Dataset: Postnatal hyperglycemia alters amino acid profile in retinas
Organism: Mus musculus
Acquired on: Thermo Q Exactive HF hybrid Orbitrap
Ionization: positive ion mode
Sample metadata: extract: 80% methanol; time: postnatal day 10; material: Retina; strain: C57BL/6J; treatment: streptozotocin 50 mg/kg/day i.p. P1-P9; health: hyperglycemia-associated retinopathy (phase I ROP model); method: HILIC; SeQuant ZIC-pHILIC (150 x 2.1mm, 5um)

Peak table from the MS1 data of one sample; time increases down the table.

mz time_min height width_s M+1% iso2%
283.074 8.16 4.3e4 19 - -
236.113 8.16 4.0e4 56 - -
143.034 8.16 3.7e4 14 - -
91.055 8.16 3.6e4 14 - -
117.057 8.16 3.4e4 13 - -
205.045 8.18 3.3e5 14 13 -
156.108 8.18 1.9e5 9 - -
160.108 8.18 1.9e5 16 - -
188.025 8.18 1.5e5 8 18 -
188.118 8.18 1.3e5 8 - -
250.051 8.18 1.1e5 27 - -
295.128 8.18 1.1e5 14 - -
209.018 8.18 1.1e5 14 - -
200.176 8.18 9.5e4 17 - -
261.144 8.18 9.0e4 15 - -
228.098 8.18 8.9e4 15 - -
212.152 8.18 7.3e4 10 - -
161.092 8.18 6.9e4 17 - -
147.984 8.18 4.7e4 51 - -
445.165 8.18 3.8e4 14 - -
205.149 8.20 2.8e5 7 - -
193.095 8.20 9.5e4 30 - -
230.095 8.20 5.8e4 25 - -
333.140 8.20 5.7e4 16 - -
235.913 8.20 5.5e4 73 - -
74.061 8.20 4.6e4 54 - -
529.263 8.20 3.7e4 12 75 -
470.165 8.20 3.6e4 14 - -
284.070 8.20 3.6e4 20 - -
187.036 8.22 2.1e5 15 - -
120.066 8.22 1.3e5 15 - -
448.183 8.22 7.6e4 14 26 -
113.000 8.22 7.0e4 14 - -
157.096 8.22 5.1e4 12 - -
169.058 8.22 4.9e4 16 - -
202.180 8.22 4.8e4 68 - -
160.060 8.22 3.9e4 15 - -
138.084 8.22 3.4e4 16 - -
212.040 8.25 6.1e4 12 - -
289.053 8.27 5.4e4 10 - -
534.156 8.27 5.0e4 19 - -
275.160 8.27 4.9e4 18 - -
421.150 8.27 3.6e4 18 - -
492.146 8.27 3.3e4 14 - -
227.114 8.29 1.3e5 18 - -
100.051 8.29 8.4e4 16 - -
115.076 8.29 3.4e4 24 - -
111.056 8.31 2.6e5 16 - -
173.042 8.31 1.4e5 15 - -
282.048 8.36 2.1e5 17 - -
239.139 8.36 1.7e5 97 - -
162.112 8.36 6.3e4 17 - -
246.158 8.36 3.3e4 15 - -
120.102 8.38 3.6e5 14 6 -
92.037 8.38 3.5e5 200 - -
477.163 8.38 1.9e5 21 17 -
204.086 8.38 1.1e5 44 - -
455.181 8.38 8.8e4 19 - -
168.077 8.38 6.8e4 67 - -
233.914 8.38 5.7e4 52 - -
191.102 8.38 4.2e4 21 - -
99.056 8.38 4.0e4 53 - -
128.954 8.40 3.8e5 34 - -
194.048 8.40 1.5e5 26 - -
288.056 8.40 1.5e5 15 9 -
192.050 8.40 1.1e5 52 - -
245.090 8.40 9.8e4 15 - -
113.048 8.40 8.0e4 15 - -
222.097 8.40 6.2e4 22 - -
175.023 8.40 5.9e4 18 - -
348.066 8.40 5.1e4 12 - -
395.105 8.40 4.6e4 14 - -
166.097 8.40 3.6e4 74 - -
256.165 8.40 3.3e4 68 - -
112.072 8.43 1.1e5 11 - -
244.161 8.43 9.5e4 11 - -
282.083 8.43 3.6e4 17 - -
115.123 8.43 3.5e4 32 - -
269.107 8.45 6.5e4 6 - -
197.004 8.45 6.0e4 15 - -
220.118 8.45 3.3e4 10 - -
136.043 8.47 4.0e5 13 - -
114.092 8.47 2.5e5 80 6 -
112.030 8.47 7.5e4 8 - -
112.073 8.47 6.9e4 21 - -
244.025 8.47 6.8e4 8 - -
244.163 8.47 6.0e4 21 - -
204.134 8.50 4.2e5 18 - -
152.090 8.50 1.8e5 11 - -
127.123 8.50 7.2e4 18 - -
205.118 8.50 6.6e4 17 - -
289.040 8.50 4.2e4 17 - -
210.061 8.52 3.6e4 40 - -
164.067 8.52 3.3e4 57 - -
267.058 8.55 3.8e5 18 9 -
152.021 8.55 1.0e5 8 - -
135.030 8.55 1.0e5 7 - -
217.068 8.57 1.6e5 22 9 -
245.077 8.57 8.3e4 18 - -
786.165 8.57 6.7e4 16 30 -
179.048 8.57 5.4e4 27 - -
356.146 8.57 5.2e4 21 - -
168.946 8.57 4.8e4 30 - -
215.065 8.59 3.6e5 22 - -
156.077 8.59 7.2e4 44 - -
238.074 8.59 7.1e4 14 - -
385.126 8.59 6.8e4 26 - -
127.024 8.59 6.0e4 12 - -
192.010 8.59 5.1e4 23 - -
430.157 8.59 4.3e4 18 - -
188.128 8.59 3.5e4 26 - -
339.345 8.59 3.5e4 49 - -
158.045 8.61 1.3e5 15 - -
216.098 8.61 9.1e4 16 - -
257.124 8.61 8.3e4 26 - -
197.053 8.61 5.7e4 15 - -
191.016 8.61 3.8e4 23 - -
152.023 8.64 3.8e5 12 7 -
122.072 8.64 1.3e5 15 - -
174.081 8.64 1.1e5 22 - -
203.139 8.64 8.6e4 15 - -
154.057 8.64 3.5e4 18 - -
81.045 8.66 4.1e5 15 4 -
110.035 8.66 8.9e4 19 - -
128.047 8.66 3.6e4 12 - -
627.187 8.68 4.3e5 12 17 -
197.114 8.68 3.1e5 16 7 -
175.036 8.68 1.5e5 20 - -
218.002 8.68 8.8e4 16 - -
127.025 8.68 7.9e4 11 - -
188.103 8.68 5.5e4 18 - -
272.056 8.68 3.7e4 16 - -
347.070 8.68 3.7e4 16 - -
154.063 8.68 3.7e4 18 - -
100.040 8.68 3.6e4 18 - -
198.974 8.68 3.4e4 13 - -
196.020 8.70 3.5e5 16 6 -
255.120 8.70 3.5e5 16 10 -
217.118 8.70 2.5e5 19 10 -
135.030 8.70 1.7e5 30 - -
326.085 8.70 1.0e5 18 - -
198.123 8.70 8.1e4 27 - -
244.111 8.70 6.4e4 18 - -
203.102 8.70 5.0e4 18 - -
876.118 8.70 3.6e4 41 - -
155.010 8.73 1.0e5 15 - -
341.062 8.73 9.0e4 18 - -
137.984 8.73 5.0e4 40 - -
174.998 8.73 4.9e4 15 - -
129.102 8.75 1.1e5 16 - -
174.079 8.75 9.2e4 6 - -
209.201 8.75 8.3e4 52 - -
196.097 8.75 6.2e4 16 - -
162.984 8.75 5.4e4 72 - -
429.246 8.75 3.6e4 18 - -
152.090 8.77 3.5e5 6 - -
281.135 8.77 2.9e5 11 10 -
104.051 8.77 2.3e5 6 - -
130.059 8.77 1.0e5 6 - -
118.063 8.77 9.3e4 6 - -
173.996 8.77 8.8e4 7 - -
130.113 8.79 1.3e5 9 - -
269.135 8.82 3.7e5 11 9 -
275.149 8.82 8.7e4 11 - -
231.091 8.82 6.5e4 16 - -
202.042 8.82 6.3e4 14 - -
130.967 8.82 5.3e4 48 - -
235.092 8.82 3.6e4 10 - -
121.032 8.84 1.4e5 14 - -
257.074 8.84 1.2e5 14 - -
134.081 8.84 8.2e4 12 - -
332.192 8.84 7.4e4 15 - -
176.128 8.84 6.7e4 30 - -
341.174 8.84 5.1e4 14 - -
435.148 8.84 3.8e4 12 - -
162.050 8.86 1.2e5 12 - -
244.079 8.86 9.2e4 22 - -
188.054 8.86 6.4e4 15 - -
238.086 8.86 4.7e4 21 - -
131.083 8.86 3.5e4 5 - -
288.202 8.89 5.3e4 16 - -
216.123 8.89 4.3e4 16 - -
240.109 8.89 4.3e4 15 - -
124.087 8.91 3.8e5 32 5 -
72.070 8.91 8.9e4 5 - -
212.040 8.91 8.8e4 22 - -
413.178 8.91 7.4e4 11 - -
212.152 8.91 7.0e4 18 - -
206.102 8.91 6.1e4 28 - -
588.111 8.91 5.1e4 12 - -
262.103 8.91 4.3e4 14 - -
246.108 8.91 3.6e4 15 - -
95.025 8.91 3.3e4 10 - -
242.069 8.91 3.3e4 18 - -
328.062 8.93 2.6e5 25 - -
270.144 8.93 1.4e5 18 11 -
307.078 8.93 1.1e5 26 - -
310.114 8.93 8.5e4 14 - -
329.174 8.93 8.0e4 11 - -
419.315 8.93 5.1e4 86 - -
126.104 8.93 4.2e4 12 - -
159.113 8.95 2.3e5 11 - -
224.113 8.95 1.4e5 15 - -
113.035 8.95 1.0e5 14 - -
96.081 8.95 7.7e4 12 - -
246.094 8.95 7.4e4 14 - -
125.082 8.95 5.2e4 64 - -
329.156 8.95 3.8e4 16 - -
196.063 8.95 3.4e4 11 - -
117.068 8.98 1.2e5 4 - -
212.150 8.98 8.7e4 23 - -
165.126 8.98 7.1e4 11 - -
324.053 8.98 5.5e4 22 - -
224.058 8.98 5.3e4 27 - -
76.089 8.98 4.3e4 14 - -
192.074 8.98 3.8e4 16 - -
170.132 8.98 3.6e4 14 - -
347.107 9.00 2.9e5 24 - -
119.083 9.00 1.5e5 14 - -
124.075 9.00 1.4e5 7 - -
568.194 9.00 1.1e5 15 - -
194.084 9.00 1.0e5 10 - -
591.178 9.00 5.2e4 15 - -
109.077 9.00 3.8e4 16 - -
98.072 9.00 3.4e4 65 - -
329.066 9.00 3.2e4 19 - -
323.058 9.02 9.7e4 28 - -
611.155 9.02 9.6e4 18 33 -
72.092 9.02 6.1e4 18 - -
310.176 9.04 3.2e5 18 18 -
116.002 9.04 2.0e5 5 - -
415.206 9.04 8.2e4 19 53 -
876.319 9.04 5.9e4 7 - -
388.072 9.04 4.9e4 22 - -
495.187 9.04 4.7e4 14 - -
250.139 9.04 4.7e4 11 - -
218.138 9.04 4.0e4 12 - -
285.096 9.07 2.6e5 20 - -
217.154 9.07 2.6e5 20 - -
517.169 9.07 2.6e5 22 - -
164.074 9.07 2.3e5 14 - -
155.042 9.07 1.9e5 17 - -
286.103 9.07 1.7e5 18 - -
284.013 9.07 1.7e5 18 10 -
284.186 9.07 1.4e5 8 - -
192.123 9.07 1.3e5 15 - -
891.583 9.07 5.9e4 11 - -
305.985 9.07 4.8e4 22 - -
786.371 9.07 4.0e4 7 - -
147.076 9.07 4.0e4 5 - -
90.056 9.09 3.1e5 16 - -
267.120 9.09 5.2e4 14 - -
116.002 9.11 4.1e5 4 - -
215.139 9.11 1.5e5 25 - -
308.085 9.11 6.5e4 25 - -
248.124 9.14 2.2e5 13 16 -
115.982 9.14 1.3e5 21 - -
116.157 9.14 1.2e5 18 - -
605.147 9.14 7.6e4 20 - -
163.053 9.14 7.1e4 40 - -
78.267 9.14 3.5e4 11 - -
122.110 9.16 4.2e5 12 - -
116.161 9.16 2.4e5 12 - -
115.980 9.16 1.9e5 13 - -
421.144 9.16 1.5e5 11 - -
819.299 9.16 7.9e4 9 - -
405.176 9.16 7.2e4 16 - -
518.172 9.16 6.5e4 18 - -
333.172 9.16 4.6e4 24 - -
443.126 9.16 4.4e4 9 - -
327.008 9.16 3.6e4 14 - -
116.050 9.19 2.2e5 11 - -
116.087 9.19 1.8e5 19 - -
116.117 9.19 1.5e5 9 - -
651.272 9.19 1.3e5 10 - -
123.056 9.19 9.7e4 79 - -
116.102 9.19 8.5e4 20 - -
116.032 9.19 7.4e4 15 - -
226.192 9.19 5.7e4 15 - -
177.087 9.19 4.5e4 37 - -
202.228 9.19 4.4e4 17 - -
237.147 9.21 3.3e5 15 - -
116.046 9.21 2.9e5 10 - -
116.057 9.21 2.6e5 17 - -
70.055 9.21 2.4e5 12 - -
124.089 9.21 2.0e5 17 - -
116.054 9.21 1.7e5 14 - -
116.051 9.21 1.7e5 9 - -
279.101 9.21 1.2e5 16 - -
115.958 9.21 9.8e4 7 - -
116.038 9.21 9.4e4 14 - -
221.017 9.21 8.6e4 18 - -
310.107 9.21 7.8e4 10 - -
116.110 9.21 7.6e4 12 - -
461.618 9.21 7.5e4 14 - -
384.144 9.21 7.3e4 10 - -
116.184 9.21 7.3e4 8 - -
297.079 9.21 5.8e4 10 - -
115.405 9.21 5.6e4 12 - -
186.934 9.21 5.1e4 12 - -
279.248 9.21 4.7e4 9 - -
100.529 9.21 4.5e4 27 - -
117.051 9.24 3.7e5 15 - -
160.034 9.24 3.4e5 13 - -
121.088 9.24 2.6e5 18 - -
115.728 9.24 1.8e5 15 - -
244.094 9.24 1.3e5 12 - -
112.051 9.24 8.0e4 11 - -
483.243 9.24 7.2e4 7 - -
353.425 9.24 6.0e4 22 - -
161.100 9.24 5.7e4 17 - -
157.077 9.24 5.5e4 22 - -
354.202 9.24 3.8e4 17 - -
253.116 9.26 2.0e5 11 - -
197.165 9.26 1.5e5 38 - -
98.061 9.26 1.2e5 17 - -
126.066 9.26 9.1e4 16 - -
368.179 9.26 8.8e4 9 - -
445.165 9.26 5.2e4 24 - -
80.050 9.26 4.9e4 35 - -
464.289 9.26 4.6e4 15 - -
363.090 9.26 4.2e4 8 - -
71.063 9.26 3.3e4 14 - -
122.061 9.28 4.3e5 9 - -
115.726 9.28 2.0e5 14 - -
116.417 9.28 1.9e5 14 - -
116.415 9.28 1.5e5 18 - -
219.019 9.28 1.5e5 18 - -
113.108 9.28 7.8e4 80 - -
461.624 9.28 7.5e4 6 - -
509.136 9.28 5.3e4 11 - -
233.914 9.28 5.2e4 20 - -
88.356 9.28 4.9e4 14 - -
228.053 9.28 4.6e4 18 - -
450.154 9.28 4.5e4 5 - -
341.108 9.28 3.6e4 11 - -
70.055 9.30 2.1e5 11 - -
70.076 9.30 1.6e5 15 - -
380.148 9.30 8.7e4 15 - -
152.070 9.30 8.3e4 12 - -
111.056 9.30 7.9e4 11 - -
174.149 9.30 7.1e4 16 - -
162.984 9.30 4.8e4 18 - -
876.319 9.30 4.1e4 23 - -
69.812 9.30 4.0e4 17 - -
158.092 9.33 1.7e5 17 - -
290.159 9.33 9.0e4 13 - -
319.126 9.33 9.0e4 7 - -
230.113 9.33 4.0e4 13 - -
241.222 9.33 3.9e4 7 - -
211.105 9.35 2.6e5 14 - -
258.108 9.35 2.3e5 23 - -
328.161 9.35 8.3e4 28 - -
218.113 9.35 5.9e4 33 - -
130.967 9.35 5.4e4 17 - -
116.116 9.37 3.0e5 6 - -
190.107 9.37 1.9e5 27 - -
297.144 9.37 1.3e5 14 - -
250.051 9.39 2.1e5 29 - -
126.066 9.39 9.4e4 16 - -
437.133 9.39 7.2e4 18 - -
810.133 9.39 4.4e4 12 - -
252.095 9.39 3.9e4 9 - -
235.080 9.42 1.5e5 37 - -
182.214 9.42 1.3e5 15 - -
236.072 9.42 1.3e5 20 - -
284.135 9.42 9.4e4 16 - -
235.913 9.42 4.6e4 9 - -
84.081 9.42 4.4e4 16 - -
172.152 9.42 4.1e4 9 - -
327.007 9.42 3.9e4 13 - -
199.069 9.42 3.8e4 13 - -
407.119 9.42 3.5e4 13 - -
181.946 9.44 1.3e5 17 - -
136.105 9.44 1.2e5 8 - -
165.092 9.44 1.2e5 13 - -
194.084 9.44 1.0e5 21 - -
123.069 9.44 4.8e4 9 - -
166.086 9.44 4.8e4 14 - -
75.100 9.44 3.9e4 20 - -
114.055 9.44 3.9e4 10 - -
120.066 9.44 3.6e4 13 - -
610.175 9.44 3.3e4 11 - -
143.081 9.47 2.9e5 9 - -
385.137 9.47 2.2e5 16 - -
219.134 9.47 8.4e4 9 - -
156.074 9.47 8.3e4 12 - -
192.156 9.47 7.4e4 13 - -
226.079 9.47 7.3e4 14 - -
401.102 9.47 7.3e4 14 - -
582.176 9.47 6.8e4 9 - -
173.081 9.47 5.3e4 10 - -
181.903 9.47 5.3e4 9 - -
234.982 9.47 4.7e4 17 - -
160.076 9.47 3.9e4 9 - -
74.061 9.47 3.9e4 14 - -
604.158 9.47 3.9e4 9 - -
269.088 9.47 3.8e4 12 - -
191.111 9.47 3.7e4 9 - -
182.252 9.47 3.7e4 7 - -
